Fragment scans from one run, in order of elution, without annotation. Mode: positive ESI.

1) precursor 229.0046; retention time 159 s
Peak m/z: 80.9456; 115.9824; 140.9773; 158.9881; 168.9721; 181.0972; 182.9994; 186.9831; 201.0099; 229.0046
I: 47; 81; 63; 999; 70; 50; 59; 119; 571; 46

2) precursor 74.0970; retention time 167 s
Peak m/z: 56.0502; 57.0342; 57.0455; 57.0706; 74.0970
I: 404; 120; 66; 541; 999

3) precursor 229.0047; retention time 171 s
Peak m/z: 80.9456; 115.9824; 140.9775; 158.9880; 168.9722; 181.0970; 182.9992; 186.9826; 201.0098; 229.0044
I: 37; 88; 58; 999; 65; 47; 58; 108; 519; 46

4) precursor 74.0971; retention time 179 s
Peak m/z: 56.0503; 57.0342; 57.0455; 57.0706; 74.0970
I: 356; 119; 59; 557; 999

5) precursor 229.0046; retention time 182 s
Peak m/z: 80.9455; 115.9823; 140.9776; 158.9879; 168.9721; 181.0969; 182.9991; 186.9829; 201.0098; 229.0044
I: 44; 85; 56; 999; 77; 48; 66; 132; 544; 43

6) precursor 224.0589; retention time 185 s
Peak m/z: 107.0608; 108.0691; 109.0717; 155.9749; 170.0682; 178.0977; 186.0859; 187.0937; 200.9725; 224.0589
I: 34; 88; 141; 47; 29; 23; 268; 493; 41; 999

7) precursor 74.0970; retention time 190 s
Peak m/z: 56.0502; 57.0343; 57.0455; 57.0706; 74.0970
I: 310; 98; 83; 559; 999

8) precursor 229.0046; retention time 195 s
Peak m/z: 80.9454; 115.9825; 140.9774; 158.9879; 168.9725; 181.0969; 182.9994; 186.9831; 201.0098; 229.0040
I: 46; 80; 57; 999; 70; 32; 66; 110; 515; 36

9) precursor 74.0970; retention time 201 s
Peak m/z: 56.0502; 57.0343; 57.0455; 57.0706; 74.0970
I: 289; 100; 63; 543; 999

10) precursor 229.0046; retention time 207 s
Peak m/z: 80.9455; 115.9826; 140.9770; 158.9880; 168.9723; 181.0970; 182.9994; 186.9828; 201.0098; 229.0043
I: 41; 98; 61; 999; 82; 48; 72; 128; 537; 51

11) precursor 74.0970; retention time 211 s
Peak m/z: 56.0503; 57.0343; 57.0455; 57.0706; 74.0970
I: 257; 95; 51; 548; 999

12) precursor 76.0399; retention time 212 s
Peak m/z: 54.5241; 56.0503; 58.0295; 58.0659; 59.0328; 59.0373; 76.0399
I: 18; 20; 316; 594; 43; 212; 999

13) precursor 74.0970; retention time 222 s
Peak m/z: 56.0502; 57.0342; 57.0454; 57.0706; 74.0970
I: 228; 81; 44; 513; 999

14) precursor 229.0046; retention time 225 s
Peak m/z: 80.9457; 115.9824; 140.9775; 158.9880; 168.9723; 181.0963; 182.9990; 186.9828; 201.0097; 229.0049
I: 39; 75; 62; 999; 65; 44; 61; 110; 490; 38

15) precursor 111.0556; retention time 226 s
Peak m/z: 68.0081; 68.0501; 70.0294; 70.0658; 77.0133; 83.0609; 88.0047; 93.0452; 94.0292; 111.0555
I: 64; 228; 59; 59; 76; 141; 116; 93; 193; 999

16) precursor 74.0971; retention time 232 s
Peak m/z: 56.0502; 57.0342; 57.0455; 57.0706; 74.0970
I: 229; 77; 57; 528; 999

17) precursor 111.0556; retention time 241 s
Peak m/z: 68.0081; 68.0501; 69.0454; 70.0294; 77.0133; 83.0609; 88.0048; 93.0452; 94.0292; 111.0556
I: 71; 218; 40; 60; 78; 134; 125; 82; 204; 999

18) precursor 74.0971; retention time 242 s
Peak m/z: 56.0502; 57.0343; 57.0455; 57.0706; 69.3561; 74.0970
I: 218; 78; 46; 493; 43; 999

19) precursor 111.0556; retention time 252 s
Peak m/z: 68.0081; 68.0501; 70.0294; 77.0134; 83.0609; 88.0047; 93.0452; 94.0292; 97.0099; 111.0555
I: 83; 225; 56; 72; 141; 99; 96; 214; 38; 999

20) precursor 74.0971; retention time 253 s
Peak m/z: 56.0503; 57.0343; 57.0455; 57.0706; 74.0970
I: 220; 84; 49; 557; 999

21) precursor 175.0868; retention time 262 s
Peak m/z: 72.0815; 89.9643; 130.0653; 130.0863; 134.0601; 147.0552; 157.0758; 157.1054; 158.0605; 175.0853
I: 64; 86; 999; 129; 111; 124; 71; 63; 99; 997

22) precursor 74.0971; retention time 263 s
Peak m/z: 56.0503; 57.0343; 57.0455; 57.0707; 74.0971
I: 185; 78; 45; 514; 999

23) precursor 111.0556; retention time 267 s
Peak m/z: 56.9655; 68.0082; 68.0501; 70.0294; 77.0134; 83.0609; 88.0048; 93.0451; 94.0292; 111.0555
I: 40; 62; 231; 59; 90; 136; 97; 82; 175; 999

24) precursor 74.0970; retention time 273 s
Peak m/z: 56.0502; 57.0342; 57.0455; 57.0706; 74.0970
I: 259; 97; 69; 643; 999

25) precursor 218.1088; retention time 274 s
Peak m/z: 202.0777; 203.0855; 218.1087
I: 71; 522; 999

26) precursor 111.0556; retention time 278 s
Peak m/z: 68.0082; 68.0501; 69.0455; 70.0293; 77.0133; 83.0609; 88.0047; 93.0452; 94.0292; 111.0555
I: 64; 236; 37; 60; 68; 147; 82; 82; 200; 999

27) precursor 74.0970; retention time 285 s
Peak m/z: 56.0502; 57.0343; 57.0455; 57.0706; 74.0970
I: 183; 71; 50; 538; 999

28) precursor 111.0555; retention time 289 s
Peak m/z: 68.0081; 68.0501; 69.0454; 70.0294; 77.0133; 83.0609; 88.0047; 93.0451; 94.0292; 111.0555
I: 60; 209; 36; 54; 66; 146; 74; 94; 200; 999

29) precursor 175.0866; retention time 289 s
Peak m/z: 61.0405; 119.0855; 130.0652; 130.0865; 133.9273; 134.0600; 147.0551; 157.1055; 158.0602; 175.0852
I: 72; 57; 999; 116; 75; 105; 87; 76; 101; 863

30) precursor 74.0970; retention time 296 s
Peak m/z: 56.0503; 57.0342; 57.0455; 57.0706; 74.0970
I: 177; 71; 45; 492; 999

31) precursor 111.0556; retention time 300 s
Peak m/z: 56.9655; 68.0081; 68.0501; 70.0294; 77.0134; 83.0609; 88.0047; 93.0452; 94.0292; 111.0555
I: 33; 72; 230; 43; 77; 127; 70; 78; 211; 999

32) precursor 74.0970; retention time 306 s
Peak m/z: 56.0502; 57.0342; 57.0454; 57.0706; 74.0970
I: 179; 60; 36; 519; 999

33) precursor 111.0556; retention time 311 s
Peak m/z: 56.9655; 68.0081; 68.0501; 70.0294; 77.0134; 83.0609; 88.0047; 93.0452; 94.0291; 111.0555
I: 38; 58; 225; 62; 77; 124; 71; 87; 189; 999

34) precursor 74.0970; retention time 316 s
Peak m/z: 56.0502; 57.0342; 57.0454; 57.0706; 74.0970
I: 176; 72; 51; 501; 999

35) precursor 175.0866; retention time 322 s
Peak m/z: 89.9640; 130.0652; 130.0863; 132.0806; 133.9274; 134.0597; 147.0549; 157.1046; 158.0597; 175.0850
I: 71; 999; 79; 56; 55; 155; 89; 87; 109; 948

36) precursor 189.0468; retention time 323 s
Peak m/z: 101.0200; 119.0303; 129.0146; 137.0405; 142.0464; 143.0414; 147.0251; 161.0519; 165.0353; 170.0412
I: 346; 559; 228; 85; 71; 67; 999; 214; 93; 246

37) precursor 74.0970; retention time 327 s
Peak m/z: 56.0502; 57.0343; 57.0455; 57.0706; 74.0970
I: 173; 72; 53; 490; 999

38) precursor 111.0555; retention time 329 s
Peak m/z: 56.9655; 68.0081; 68.0501; 70.0294; 77.0133; 83.0609; 88.0047; 93.0451; 94.0291; 111.0555
I: 39; 46; 211; 57; 72; 134; 79; 102; 172; 999

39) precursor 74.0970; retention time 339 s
Peak m/z: 56.0502; 57.0342; 57.0455; 57.0706; 74.0970
I: 215; 80; 63; 619; 999

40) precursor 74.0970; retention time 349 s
Peak m/z: 56.0502; 57.0343; 57.0455; 57.0706; 74.0970
I: 167; 71; 60; 539; 999

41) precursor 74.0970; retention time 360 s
Peak m/z: 56.0503; 57.0342; 57.0455; 57.0706; 74.0970
I: 175; 64; 60; 475; 999

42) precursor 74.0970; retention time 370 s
Peak m/z: 56.0502; 57.0342; 57.0455; 57.0706; 74.0970
I: 181; 67; 80; 490; 999

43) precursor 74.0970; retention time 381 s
Peak m/z: 56.0502; 57.0342; 57.0455; 57.0706; 74.0970
I: 171; 66; 89; 485; 999

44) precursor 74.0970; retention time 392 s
Peak m/z: 56.0502; 57.0342; 57.0455; 57.0706; 69.7996; 74.0970
I: 188; 75; 85; 520; 28; 999

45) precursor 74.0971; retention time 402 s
Peak m/z: 56.0503; 57.0342; 57.0455; 57.0706; 58.0659; 74.0970
I: 169; 61; 91; 454; 17; 999

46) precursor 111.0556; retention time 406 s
Peak m/z: 68.0081; 68.0501; 69.0453; 70.0294; 77.0133; 83.0609; 88.0047; 93.0452; 94.0291; 111.0555
I: 59; 242; 36; 41; 48; 123; 90; 87; 202; 999

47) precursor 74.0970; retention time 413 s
Peak m/z: 56.0502; 57.0343; 57.0455; 57.0706; 58.0658; 74.0970
I: 164; 65; 95; 451; 26; 999

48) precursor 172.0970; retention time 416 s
Peak m/z: 69.0705; 84.0449; 84.0813; 87.0445; 98.0604; 112.0759; 126.0914; 130.0863; 154.0862; 172.0956
I: 247; 419; 230; 297; 212; 377; 999; 205; 884; 880

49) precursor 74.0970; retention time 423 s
Peak m/z: 56.0502; 57.0343; 57.0455; 57.0706; 58.0658; 59.0737; 70.2597; 74.0970
I: 163; 54; 115; 414; 23; 25; 19; 999

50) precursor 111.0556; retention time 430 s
Peak m/z: 68.0081; 68.0501; 69.0453; 70.0293; 77.0134; 83.0609; 88.0047; 93.0452; 94.0292; 111.0555
I: 52; 260; 34; 57; 46; 103; 99; 84; 190; 999

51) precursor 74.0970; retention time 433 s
Peak m/z: 56.0502; 57.0342; 57.0455; 57.0706; 58.0658; 59.0737; 70.7066; 74.0970
I: 150; 53; 107; 347; 39; 29; 11; 999

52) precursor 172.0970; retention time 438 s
Peak m/z: 69.0705; 84.0449; 84.0813; 87.0445; 98.0603; 112.0759; 126.0914; 130.0499; 154.0862; 172.0954
I: 253; 372; 276; 256; 252; 395; 964; 216; 879; 999

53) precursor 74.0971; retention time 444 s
Peak m/z: 56.0503; 57.0343; 57.0455; 57.0706; 58.0659; 59.0737; 74.0970
I: 130; 49; 130; 323; 68; 40; 999

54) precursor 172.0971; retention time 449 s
Peak m/z: 69.0704; 84.0449; 84.0813; 86.0968; 87.0445; 98.0605; 112.0759; 126.0914; 154.0862; 172.0956
I: 230; 402; 256; 178; 281; 216; 386; 999; 848; 936

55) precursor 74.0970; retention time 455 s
Peak m/z: 56.0502; 57.0342; 57.0455; 57.0706; 58.0658; 59.0737; 74.0970
I: 107; 38; 120; 278; 76; 52; 999

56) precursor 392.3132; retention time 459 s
Peak m/z: 64.0351; 71.0859; 114.1248; 149.0238; 150.0267; 392.3134
I: 13; 15; 16; 102; 36; 999

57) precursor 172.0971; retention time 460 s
Peak m/z: 69.0705; 84.0449; 84.0813; 87.0445; 98.0605; 112.0760; 126.0915; 130.0864; 154.0862; 172.0954
I: 236; 374; 215; 235; 221; 335; 874; 175; 886; 999

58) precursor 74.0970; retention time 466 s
Peak m/z: 56.0502; 57.0342; 57.0455; 57.0706; 58.0659; 59.0737; 70.9477; 74.0970
I: 97; 29; 117; 255; 82; 62; 8; 999

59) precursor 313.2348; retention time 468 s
Peak m/z: 50.9403; 78.9876; 91.0545; 126.8918; 147.8329; 149.0231; 161.1308; 239.0945; 313.2344
I: 24; 29; 168; 27; 30; 57; 27; 27; 999

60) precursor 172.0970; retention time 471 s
Peak m/z: 69.0705; 84.0449; 84.0812; 87.0445; 98.0603; 112.0759; 126.0914; 130.0501; 154.0861; 172.0954
I: 240; 412; 250; 227; 275; 317; 878; 183; 885; 999

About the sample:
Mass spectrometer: Q Exactive Plus
This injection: material: carnitine standard; method: positive mode, Q Exactive Plus; run type: standard
Study: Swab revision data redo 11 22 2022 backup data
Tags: mass spectrometry, Carnitine, Cyclobenzaprine, Hydroxybupropion, Phenylacetyl L-glutamine
